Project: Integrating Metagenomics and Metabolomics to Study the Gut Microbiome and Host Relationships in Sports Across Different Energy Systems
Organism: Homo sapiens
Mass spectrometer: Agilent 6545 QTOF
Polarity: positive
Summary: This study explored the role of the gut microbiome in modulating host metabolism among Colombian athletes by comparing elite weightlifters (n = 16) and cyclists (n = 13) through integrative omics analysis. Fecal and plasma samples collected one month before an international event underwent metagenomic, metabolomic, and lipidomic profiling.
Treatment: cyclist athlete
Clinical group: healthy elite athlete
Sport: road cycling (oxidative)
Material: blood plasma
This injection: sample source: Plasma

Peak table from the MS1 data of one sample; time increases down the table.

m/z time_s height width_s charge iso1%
1071.307 568 3.8e3 13 - -
959.447 568 3.0e3 8 - -
959.282 568 3.0e3 6 3 97
959.500 568 2.6e3 9 - -
966.567 568 2.5e3 10 - -
1082.433 568 2.3e3 8 2 65
1079.693 568 2.3e3 16 1 94
1016.177 568 1.9e3 9 1 84
1070.932 568 1.8e3 20 2 125
1070.871 568 1.8e3 6 2 148
1080.496 568 1.8e3 15 - -
1082.805 568 1.7e3 12 - -
1008.351 568 1.6e3 8 - -
1087.927 568 1.6e3 7 2 122
1082.736 568 1.6e3 9 - -
959.669 568 1.6e3 11 - -
1079.738 568 1.5e3 5 - -
959.727 568 1.5e3 8 - -
915.849 568 1.4e3 9 - -
75.974 568 1.4e3 9 - -
1008.526 568 1.4e3 9 - -
1015.943 569 4.7e3 9 - -
1071.120 569 3.8e3 9 - -
1087.687 569 3.3e3 10 1 60
1015.528 569 2.6e3 12 - -
1008.468 569 1.9e3 6 - -
1072.809 569 1.8e3 7 - -
959.570 569 1.6e3 9 - -
1078.804 569 1.6e3 6 1 73
1085.809 569 1.6e3 20 - -
1024.232 569 1.5e3 9 - -
277.254 569 1.5e3 18 - -
1080.756 569 1.3e3 8 - -
1084.307 569 1.2e3 8 - -
1082.185 569 1.2e3 10 2 156
1071.249 570 4.4e3 8 - -
1071.183 570 3.7e3 12 - -
1071.626 570 2.0e3 9 - -
1071.554 570 2.0e3 9 - -
1008.178 570 1.9e3 8 - -
1072.862 570 1.7e3 7 - -
359.184 570 1.3e3 6 - -
1078.739 570 1.2e3 6 - -
1079.622 571 3.1e3 8 - -
1071.488 571 2.3e3 11 - -
1008.117 571 2.3e3 9 - -
1072.937 571 2.0e3 8 - -
959.402 571 1.7e3 11 - -
277.252 571 1.4e3 21 - -
1008.060 571 1.3e3 7 3 121
1016.296 571 1.2e3 8 - -
214.254 572 4.0e3 5 - -
1071.509 572 2.2e3 11 - -
1079.760 572 1.7e3 13 - -
1073.059 572 1.5e3 9 - -
1023.772 572 1.4e3 8 - -
1071.678 572 1.3e3 12 - -
1009.943 573 1.5e3 12 - -
415.320 574 2.8e3 4 - -
235.133 574 2.3e3 7 - -
67.998 574 1.4e3 8 - -
316.285 575 3.8e3 4 - -
93.984 575 1.5e3 11 - -
1079.517 576 2.1e3 8 - -
272.259 578 2.5e3 4 - -
105.033 579 4.6e3 7 - -
270.280 579 2.2e3 8 - -
70.942 579 1.9e3 7 - -
544.341 580 1.6e3 17 - -
583.254 581 5.0e3 7 1 32
582.248 581 4.4e3 7 - -
368.281 581 2.9e3 4 - -
1070.993 581 1.4e3 6 - -
1015.717 584 1.3e3 5 - -
228.270 585 3.7e3 6 - -
1087.198 585 1.9e3 10 - -
394.296 588 3.5e3 4 - -
623.343 588 1.8e3 6 - -
1023.238 588 1.3e3 8 - -
133.101 589 1.2e3 23 - -
585.271 591 3.0e3 4 - -
235.133 591 2.2e3 6 - -
316.370 592 1.9e3 12 - -
257.115 592 1.6e3 5 - -
1087.124 592 1.6e3 13 - -
122.054 592 1.5e3 14 - -
113.964 593 1.8e3 9 - -
295.228 593 1.7e3 4 - -
1079.131 594 1.5e3 12 - -
492.309 595 1.6e3 5 - -
394.297 596 1.8e3 3 - -
103.054 597 5.0e3 6 - -
194.118 597 4.8e3 76 - -
111.044 597 3.9e3 4 - -
91.054 597 3.3e3 6 - -
397.201 597 3.2e3 4 - -
1087.188 597 1.7e3 15 - -
393.309 597 1.5e3 4 - -
1023.126 597 1.4e3 6 - -
1079.367 597 1.2e3 10 - -
99.044 597 1.2e3 7 - -
846.443 598 7.8e3 4 1 54
129.055 598 6.6e3 4 - -
105.070 598 5.2e3 5 - -
104.062 598 4.9e3 4 - -
184.074 598 4.7e3 5 - -
851.400 598 4.6e3 4 1 50
147.065 598 4.5e3 4 - -
295.118 598 4.2e3 4 - -
133.065 598 4.2e3 4 - -
77.039 598 3.3e3 9 - -
117.070 598 3.2e3 5 - -
460.270 598 3.1e3 6 - -
446.254 598 3.0e3 4 1 41
120.100 598 2.1e3 4 - -
214.253 598 1.9e3 6 - -
69.034 598 1.5e3 4 - -
120.109 598 1.4e3 4 - -
302.306 599 1.4e3 6 - -
1078.998 599 1.3e3 7 2 91
177.128 600 7.5e3 4 - -
273.109 600 4.2e3 5 - -
195.065 600 1.8e3 5 - -
149.060 601 4.2e3 7 - -
1087.324 602 1.5e3 17 - -
67.999 602 1.3e3 8 - -
167.070 603 4.8e3 4 - -
121.028 603 4.5e3 5 - -
95.049 603 2.9e3 4 - -
243.138 603 2.3e3 3 - -
93.984 603 1.5e3 6 - -
106.086 604 5.9e3 5 - -
310.236 604 4.5e3 3 - -
227.201 604 1.7e3 4 - -
187.112 605 1.7e3 5 - -
344.280 606 4.8e3 5 1 24
362.246 606 3.8e3 5 - -
70.942 607 2.2e3 5 - -
1087.309 607 1.4e3 7 - -
128.951 608 1.4e3 19 - -
158.191 609 1.2e3 6 - -
370.296 610 8.5e3 5 1 22
201.128 610 1.7e3 12 - -
584.263 612 6.0e3 5 - -
396.311 612 4.4e3 4 - -
300.326 612 1.7e3 6 - -
123.117 612 1.2e3 10 - -
437.194 613 6.4e3 5 1 22
104.107 613 5.2e3 5 - -
606.259 613 3.1e3 4 - -
111.044 613 1.8e3 8 - -
490.292 614 7.8e3 4 1 23
415.213 614 7.0e3 5 1 34
119.086 614 6.2e3 5 - -
184.073 614 6.0e3 6 - -
101.060 614 3.3e3 4 - -
510.278 614 2.8e3 4 - -
567.225 614 2.4e3 4 - -
228.269 614 2.0e3 9 - -
557.198 614 2.0e3 4 - -
568.233 614 1.7e3 4 - -
453.168 614 1.6e3 4 - -
811.602 614 1.3e3 51 - -
106.086 615 7.5e3 5 - -
429.300 615 4.4e3 4 1 23
360.327 615 1.6e3 6 - -
360.348 616 2.1e3 6 - -
298.310 616 1.7e3 4 - -
272.296 616 4.5e3 4 - -
102.013 616 1.3e3 23 - -
112.100 617 1.8e3 5 - -
106.942 617 1.5e3 26 - -
512.336 619 4.6e3 4 - -
282.280 619 3.0e3 4 - -
476.278 620 3.0e3 4 1 29
107.085 622 2.1e3 4 - -
500.278 623 4.7e3 3 - -
284.296 623 1.5e3 6 - -
617.242 623 1.3e3 4 - -
382.272 624 4.2e3 6 1 19
540.306 624 3.2e3 5 - -
374.327 625 2.2e3 6 - -
242.284 626 1.6e3 8 - -
564.308 627 3.4e3 4 - -
416.337 627 2.0e3 5 - -
293.212 627 1.3e3 4 - -
317.358 628 8.1e3 5 - -
77.039 628 4.9e3 6 - -
298.311 628 4.2e3 4 - -
106.087 628 3.8e3 4 - -
105.045 628 1.8e3 4 - -
415.212 629 2.3e3 7 - -
506.323 629 1.7e3 3 - -
300.291 630 2.8e3 6 - -
314.306 630 2.1e3 8 - -
255.139 630 2.0e3 5 - -
296.295 630 1.3e3 6 - -
258.280 631 7.6e3 5 - -
509.335 631 2.0e3 5 - -
360.348 632 7.6e3 4 1 19
272.296 632 5.4e3 5 1 20
229.086 632 2.2e3 5 - -
151.039 632 2.1e3 4 - -
454.329 632 1.8e3 3 - -
337.274 632 1.7e3 3 - -
235.206 633 2.4e3 24 - -
305.117 634 4.8e3 7 1 22
452.278 634 2.9e3 4 - -
332.316 634 2.3e3 4 - -
212.238 635 8.1e3 5 1 17
344.280 635 2.0e3 4 - -
422.327 636 4.8e3 5 1 36
222.113 636 1.6e3 6 - -
324.217 637 1.6e3 3 - -
117.935 637 1.4e3 92 - -
548.243 637 1.2e3 6 - -
104.107 638 7.3e3 4 - -
536.293 638 3.1e3 4 - -
593.242 638 3.0e3 4 1 39
632.276 638 2.9e3 4 - -
583.215 638 2.2e3 4 - -
651.200 638 2.0e3 4 - -
532.280 638 1.4e3 6 - -
604.284 638 1.4e3 4 - -
476.313 638 1.3e3 4 - -
361.273 638 1.3e3 6 - -
584.264 639 5.3e3 4 - -
504.307 639 1.7e3 5 - -
361.276 639 1.6e3 6 - -
583.255 639 1.4e3 4 - -
281.051 640 8.3e3 4 - -
225.043 640 4.8e3 5 - -
297.083 640 3.4e3 4 - -
207.033 640 2.1e3 4 - -
116.972 641 1.6e3 28 - -
495.370 642 1.6e3 11 - -
71.929 643 5.1e3 116 - -
544.340 643 3.2e3 4 1 23
105.034 643 2.8e3 5 - -
282.281 643 1.6e3 7 - -
299.307 643 1.4e3 4 - -
107.049 644 3.4e3 11 - -
412.322 645 3.5e3 5 - -
296.295 645 3.4e3 5 - -
121.101 646 1.3e3 10 - -
257.227 647 3.6e3 4 - -
418.308 648 4.5e3 4 - -
442.352 650 1.4e3 7 - -
398.327 651 8.6e3 8 - -
579.294 651 5.8e3 6 1 45
269.118 651 4.3e3 4 - -
295.227 651 4.3e3 7 1 20
409.221 651 2.3e3 4 - -
109.102 651 1.5e3 34 - -
277.217 652 2.3e3 7 - -
526.294 653 7.7e3 4 1 34
547.298 653 4.4e3 4 2 34
385.274 653 3.0e3 5 - -
200.202 653 2.2e3 7 - -
632.293 653 1.4e3 5 - -
506.282 653 1.3e3 4 - -
1064.637 654 8.5e3 4 - -
502.329 654 8.3e3 4 1 34
361.274 654 7.8e3 4 1 22
98.984 654 7.7e3 6 - -
483.248 654 5.6e3 4 1 32
609.229 654 4.8e3 6 1 47
604.295 654 4.8e3 5 1 29
574.260 654 3.8e3 5 - -
658.292 654 3.6e3 5 - -
240.100 654 3.5e3 4 - -
865.342 654 3.4e3 4 - -
687.243 654 2.7e3 5 - -
829.320 654 2.6e3 5 1 54
588.315 654 2.6e3 4 - -
258.110 654 2.6e3 4 - -
642.247 654 2.4e3 5 - -
166.062 654 2.2e3 5 - -
640.286 654 2.2e3 5 1 47
630.296 654 2.1e3 5 - -
622.264 654 2.1e3 5 - -
531.325 654 1.7e3 4 - -
612.233 654 1.5e3 5 - -
557.786 654 1.3e3 4 - -
603.294 655 7.3e3 5 - -
1001.658 655 5.6e3 4 1 52
399.330 655 2.6e3 7 - -
536.283 655 2.0e3 4 - -
464.314 655 1.6e3 4 - -
585.253 655 1.5e3 5 - -
820.527 655 1.2e3 10 - -
590.321 656 4.0e3 3 - -
524.295 656 2.4e3 5 - -
581.243 656 1.6e3 5 - -
571.213 656 1.3e3 3 - -
667.257 656 1.3e3 4 - -
386.328 656 1.2e3 8 - -
526.327 656 1.2e3 10 - -
582.296 657 3.9e3 4 1 43
643.257 657 3.9e3 3 - -
586.309 657 1.9e3 4 - -
633.228 657 1.8e3 4 - -
587.310 657 1.3e3 3 - -
135.044 658 4.0e3 17 - -
75.946 659 5.8e3 89 - -
224.129 659 4.4e3 47 - -
397.312 661 2.0e3 4 - -
122.054 661 1.8e3 16 - -
277.217 661 1.5e3 4 - -
293.176 662 4.4e3 4 - -
219.174 662 2.6e3 4 - -
445.333 663 1.2e3 4 - -
500.275 664 8.5e3 4 - -
460.283 664 4.8e3 4 - -
385.274 664 4.2e3 4 - -
527.333 664 2.0e3 10 - -
279.233 664 1.6e3 5 - -
781.557 664 1.3e3 25 - -
508.341 665 6.3e3 4 - -
77.941 665 2.7e3 58 - -
256.301 665 2.7e3 5 - -
590.322 666 8.5e3 6 1 31
361.275 666 7.7e3 4 1 30
606.296 666 3.0e3 4 - -
642.247 666 2.3e3 9 - -
610.234 666 2.1e3 11 - -
640.285 666 1.8e3 9 - -
484.285 666 1.8e3 4 - -
302.216 666 1.3e3 20 - -
865.342 667 4.5e3 6 - -
483.249 667 4.3e3 7 1 37
997.627 667 4.2e3 4 - -
1062.155 667 3.0e3 4 - -
817.957 667 2.3e3 4 - -
801.984 667 1.9e3 4 2 91
623.440 668 7.3e3 4 - -
258.110 668 7.2e3 5 - -
281.295 668 6.5e3 5 1 17
574.260 668 6.4e3 6 1 35
531.325 668 5.3e3 4 2 69
532.322 668 5.1e3 4 2 64
1083.639 668 5.0e3 5 1 61
798.979 668 4.9e3 4 2 90
790.989 668 3.7e3 5 2 112
637.419 668 3.7e3 5 - -
1058.647 668 3.6e3 4 2 115
166.063 668 3.3e3 4 - -
615.263 668 3.0e3 6 1 41
240.100 668 2.8e3 4 - -
588.313 668 2.3e3 7 - -
578.257 668 2.2e3 7 - -
1077.122 668 1.7e3 7 - -
1093.135 668 1.7e3 4 - -
256.003 668 1.6e3 4 - -
263.237 668 1.3e3 7 - -
1074.655 669 6.9e3 5 2 97
1090.127 669 6.1e3 5 2 162
1080.633 669 5.2e3 4 - -
526.329 669 5.0e3 5 - -
818.461 669 4.0e3 4 2 153
604.292 669 3.5e3 6 1 38
802.990 669 3.0e3 4 - -
1070.640 669 2.4e3 5 2 79
591.262 669 2.0e3 6 - -
810.977 669 1.8e3 4 - -
557.791 669 1.7e3 4 - -
1082.643 669 1.6e3 5 - -
589.316 669 1.5e3 6 - -
1075.709 669 1.5e3 4 - -
87.924 669 1.4e3 37 - -
807.337 669 1.3e3 8 - -
803.986 670 7.1e3 4 2 79
104.127 670 6.3e3 7 - -
558.797 670 4.8e3 4 - -
815.987 670 4.3e3 3 2 76
830.462 670 2.7e3 5 2 119
1087.157 670 2.6e3 3 - -
889.341 670 2.0e3 4 - -
600.260 670 2.0e3 4 - -
570.795 670 1.8e3 6 - -
598.259 670 1.8e3 6 - -
817.456 670 1.6e3 5 - -
611.230 670 1.4e3 9 - -
841.954 670 1.4e3 5 - -
643.257 671 5.3e3 5 1 46
586.308 671 4.1e3 5 1 32
602.257 671 1.4e3 6 - -
612.236 671 1.4e3 9 - -
658.292 672 4.7e3 4 - -
609.230 672 3.4e3 5 - -
687.244 672 2.9e3 9 - -
630.296 672 2.8e3 9 - -
633.231 672 2.3e3 4 - -
105.070 672 2.0e3 21 - -
677.215 672 1.6e3 6 - -
667.188 672 1.4e3 5 - -
496.341 674 7.1e3 4 - -
448.343 675 8.2e3 4 1 29
437.195 675 1.4e3 7 - -
315.197 676 6.6e3 5 1 29
